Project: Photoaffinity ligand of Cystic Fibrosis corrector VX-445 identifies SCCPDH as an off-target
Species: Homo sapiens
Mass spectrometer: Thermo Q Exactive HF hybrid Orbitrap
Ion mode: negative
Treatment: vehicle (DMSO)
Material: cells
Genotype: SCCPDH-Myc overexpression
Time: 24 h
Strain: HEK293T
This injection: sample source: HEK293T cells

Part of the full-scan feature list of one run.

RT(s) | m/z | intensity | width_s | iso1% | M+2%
268 | 302.991 | 3.1e4 | 9 | - | -
268 | 433.011 | 2.6e4 | 3 | - | -
268 | 186.998 | 2.4e4 | 2 | - | -
268 | 304.707 | 8.1e4 | 11 | - | -
268 | 191.816 | 6.8e4 | 6 | - | -
268 | 160.846 | 3.4e4 | 5 | - | -
268 | 399.010 | 2.8e4 | 6 | - | -
268 | 213.879 | 4.9e4 | 8 | - | -
268 | 257.826 | 4.2e4 | 8 | - | -
268 | 199.809 | 4.0e4 | 3 | - | -
268 | 167.836 | 3.1e4 | 4 | - | -
268 | 157.862 | 5.6e4 | 11 | - | -
268 | 306.704 | 5.0e4 | 8 | - | -
268 | 217.013 | 2.6e4 | 3 | - | -
268 | 175.839 | 2.5e4 | 5 | - | -
269 | 259.823 | 4.0e4 | 5 | - | -
269 | 210.931 | 3.2e4 | 3 | - | -
269 | 78.959 | 1.2e5 | 13 | - | -
269 | 202.997 | 4.8e4 | 6 | - | -
269 | 166.017 | 1.3e5 | 9 | - | -
269 | 317.830 | 7.7e4 | 10 | - | -
269 | 170.833 | 7.0e4 | 14 | - | -
269 | 177.844 | 4.8e4 | 6 | - | -
269 | 168.836 | 4.4e4 | 4 | - | -
269 | 270.985 | 3.0e4 | 1 | - | -
269 | 263.889 | 3.0e4 | 6 | - | -
269 | 418.661 | 2.5e4 | 3 | - | -
269 | 261.813 | 1.6e5 | 14 | - | -
269 | 203.799 | 1.3e5 | 7 | - | -
269 | 170.829 | 3.7e4 | 10 | - | -
269 | 238.978 | 3.4e4 | 2 | - | -
269 | 160.837 | 3.3e4 | 3 | - | -
269 | 286.996 | 2.9e4 | 5 | - | -
270 | 196.811 | 2.4e5 | 11 | - | -
270 | 256.822 | 2.0e5 | 14 | - | -
270 | 167.836 | 3.5e4 | 3 | - | -
270 | 211.874 | 3.5e4 | 5 | - | -
270 | 159.844 | 2.2e5 | 16 | - | -
270 | 132.945 | 1.1e5 | 4 | - | -
270 | 221.903 | 1.0e5 | 17 | - | -
270 | 297.869 | 4.3e4 | 6 | - | -
270 | 154.992 | 2.7e4 | 8 | - | -
270 | 123.901 | 2.6e4 | 30 | - | -
270 | 132.867 | 2.5e5 | 2 | - | -
270 | 260.816 | 7.1e4 | 13 | - | -
270 | 299.866 | 5.4e4 | 4 | - | -
270 | 252.994 | 4.9e4 | 4 | - | -
270 | 227.140 | 2.5e4 | 4 | - | -
270 | 130.888 | 2.4e4 | 16 | - | -
270 | 172.842 | 1.2e5 | 14 | - | -
271 | 199.799 | 6.1e4 | 5 | - | -
271 | 134.943 | 4.3e4 | 11 | - | -
271 | 176.836 | 4.0e4 | 11 | - | -
271 | 102.957 | 2.5e4 | 2 | - | -
271 | 174.839 | 1.1e5 | 14 | - | -
271 | 72.943 | 7.3e4 | 8 | - | -
271 | 96.922 | 7.5e4 | 4 | - | -
271 | 300.992 | 2.8e4 | 18 | - | -
271 | 116.995 | 2.4e4 | 1 | - | -
271 | 146.866 | 2.4e4 | 4 | - | -
272 | 168.831 | 2.0e5 | 14 | - | -
272 | 199.809 | 8.7e4 | 4 | - | -
272 | 199.810 | 5.3e4 | 3 | - | -
272 | 199.810 | 4.5e4 | 3 | - | -
272 | 128.891 | 2.7e4 | 3 | - | -
272 | 70.946 | 1.2e5 | 4 | - | -
272 | 150.886 | 6.6e4 | 4 | - | -
272 | 199.035 | 6.3e4 | 3 | - | -
272 | 152.883 | 5.8e4 | 5 | - | -
272 | 177.912 | 4.2e4 | 4 | - | -
272 | 116.003 | 1.8e5 | 3 | - | -
272 | 213.889 | 5.4e4 | 5 | - | -
272 | 256.994 | 3.5e4 | 3 | - | -
272 | 152.002 | 3.2e4 | 12 | - | -
272 | 383.015 | 2.5e4 | 1 | - | -
272 | 118.000 | 1.3e5 | 3 | - | -
272 | 197.038 | 5.9e4 | 3 | - | -
272 | 215.868 | 5.9e4 | 5 | - | -
272 | 129.867 | 4.5e4 | 3 | - | -
272 | 278.073 | 3.5e4 | 3 | - | -
273 | 127.869 | 2.6e5 | 4 | - | -
273 | 209.833 | 1.9e5 | 4 | - | -
273 | 181.837 | 1.9e5 | 3 | - | -
273 | 179.840 | 1.6e5 | 3 | - | -
273 | 106.040 | 8.5e4 | 2 | - | -
273 | 163.846 | 7.3e4 | 4 | - | -
273 | 161.849 | 7.0e4 | 5 | - | -
273 | 280.070 | 3.6e4 | 3 | - | -
273 | 496.268 | 2.6e4 | 6 | - | -
273 | 211.831 | 2.5e4 | 3 | - | -
273 | 197.802 | 9.7e4 | 1 | - | -
273 | 183.834 | 6.4e4 | 3 | - | -
273 | 283.068 | 5.9e4 | 6 | - | -
273 | 199.800 | 4.2e4 | 2 | - | -
273 | 154.928 | 3.2e4 | 4 | - | -
273 | 196.811 | 2.0e5 | 2 | - | -
273 | 199.799 | 4.7e4 | 4 | - | -
273 | 203.844 | 3.7e4 | 3 | - | -
273 | 254.997 | 3.1e4 | 3 | - | -
273 | 123.877 | 2.6e4 | 6 | - | -
273 | 467.715 | 4.6e4 | 2 | - | -
273 | 215.886 | 4.0e4 | 4 | - | -
273 | 465.719 | 2.6e4 | 2 | - | -
274 | 197.803 | 8.3e4 | 3 | - | -
274 | 441.681 | 8.3e4 | 2 | - | -
274 | 597.306 | 5.5e4 | 7 | - | -
274 | 217.865 | 5.3e4 | 4 | - | -
274 | 437.687 | 3.7e4 | 2 | - | -
274 | 445.675 | 3.0e4 | 2 | - | -
274 | 471.710 | 2.9e4 | 3 | - | -
274 | 439.684 | 7.5e4 | 3 | - | -
274 | 469.713 | 5.0e4 | 2 | - | -
274 | 443.678 | 4.9e4 | 3 | - | -
275 | 196.811 | 1.0e5 | 2 | - | -
276 | 197.814 | 2.9e4 | 3 | - | -
276 | 188.056 | 2.2e5 | 1 | - | -
276 | 315.833 | 8.4e4 | 5 | 13 | 74
277 | 102.957 | 3.5e4 | 5 | - | -
277 | 141.867 | 2.5e4 | 6 | - | -
277 | 126.880 | 2.8e4 | 5 | - | -
278 | 187.861 | 5.6e4 | 6 | - | -
278 | 189.858 | 4.2e4 | 5 | - | -
278 | 124.991 | 2.6e4 | 10 | - | -
279 | 192.928 | 2.8e4 | 10 | - | -
279 | 134.865 | 7.6e4 | 7 | - | -
279 | 246.015 | 4.1e4 | 6 | - | -
279 | 146.938 | 3.6e4 | 18 | - | -
279 | 350.895 | 3.5e4 | 4 | - | -
279 | 170.833 | 3.1e4 | 6 | - | -
279 | 348.898 | 3.2e4 | 4 | - | -
280 | 136.862 | 6.1e4 | 6 | - | -
280 | 267.997 | 3.5e4 | 6 | - | -
280 | 278.026 | 2.8e4 | 5 | - | -
280 | 134.864 | 1.2e5 | 9 | - | -
280 | 210.038 | 4.9e4 | 6 | - | -
280 | 256.044 | 2.5e4 | 6 | - | -
281 | 144.066 | 6.8e4 | 7 | - | -
282 | 170.045 | 4.0e4 | 6 | - | -
282 | 128.035 | 1.3e5 | 7 | - | -
282 | 115.003 | 2.1e5 | 5 | - | -
282 | 182.990 | 2.8e4 | 6 | - | -
283 | 71.014 | 2.4e4 | 6 | - | -
285 | 597.306 | 6.8e4 | 6 | - | -
286 | 146.965 | 3.3e4 | 12 | - | -
286 | 271.062 | 1.2e5 | 9 | - | -
287 | 264.060 | 4.6e4 | 9 | - | -
287 | 342.076 | 2.9e4 | 12 | - | -
287 | 334.998 | 2.9e4 | 22 | - | -
287 | 432.173 | 4.3e4 | 7 | - | -
287 | 204.086 | 4.1e4 | 8 | - | -
287 | 142.050 | 3.5e4 | 4 | - | -
288 | 162.982 | 2.6e4 | 17 | - | -
288 | 170.987 | 5.1e4 | 39 | - | -
288 | 381.020 | 2.7e4 | 21 | - | -
288 | 128.996 | 2.5e4 | 10 | - | -
288 | 413.210 | 5.9e4 | 6 | - | -
288 | 241.010 | 4.6e4 | 16 | - | -
289 | 435.192 | 9.3e4 | 7 | 28 | -
289 | 144.991 | 5.8e4 | 16 | - | -
289 | 200.998 | 2.6e4 | 32 | - | -
289 | 274.089 | 1.7e5 | 10 | 11 | -
289 | 571.290 | 7.0e4 | 5 | 29 | -
289 | 393.035 | 4.1e4 | 6 | - | -
289 | 194.988 | 2.9e4 | 38 | - | -
289 | 423.008 | 2.7e4 | 38 | - | -
289 | 469.029 | 2.5e4 | 17 | - | -
289 | 207.107 | 6.6e4 | 6 | - | -
289 | 267.010 | 4.9e4 | 19 | - | -
289 | 271.070 | 3.6e4 | 9 | - | -
289 | 399.010 | 3.0e4 | 23 | - | -
289 | 437.023 | 2.9e4 | 21 | - | -
289 | 409.217 | 4.1e4 | 5 | - | -
289 | 405.017 | 3.8e4 | 37 | - | -
289 | 401.005 | 3.5e4 | 15 | - | -
289 | 387.026 | 2.8e4 | 19 | - | -
289 | 401.213 | 2.5e4 | 6 | - | -
289 | 301.012 | 2.4e4 | 15 | - | -
290 | 116.050 | 6.7e4 | 8 | - | -
290 | 147.044 | 6.5e4 | 8 | - | -
290 | 172.117 | 3.8e4 | 2 | - | -
290 | 331.023 | 3.2e4 | 9 | - | -
290 | 174.128 | 2.6e4 | 8 | - | -
290 | 249.019 | 2.5e4 | 11 | - | -
290 | 172.125 | 4.3e4 | 4 | - | -
290 | 341.004 | 4.2e4 | 44 | - | -
290 | 410.191 | 2.8e4 | 6 | - | -
290 | 129.019 | 8.5e4 | 9 | - | -
290 | 146.045 | 7.2e4 | 6 | - | -
290 | 181.991 | 5.8e4 | 7 | - | -
290 | 152.996 | 4.4e4 | 22 | - | -
290 | 130.992 | 4.3e4 | 39 | - | -
290 | 185.006 | 2.6e4 | 11 | - | -
290 | 223.000 | 2.5e4 | 52 | - | -
290 | 186.998 | 2.4e4 | 18 | - | -
290 | 359.056 | 1.6e5 | 8 | - | -
290 | 116.928 | 1.5e5 | 18 | - | -
290 | 235.003 | 4.8e4 | 18 | - | -
290 | 232.932 | 4.6e4 | 10 | - | -
290 | 94.995 | 4.5e4 | 18 | - | -
290 | 209.004 | 4.5e4 | 16 | - | -
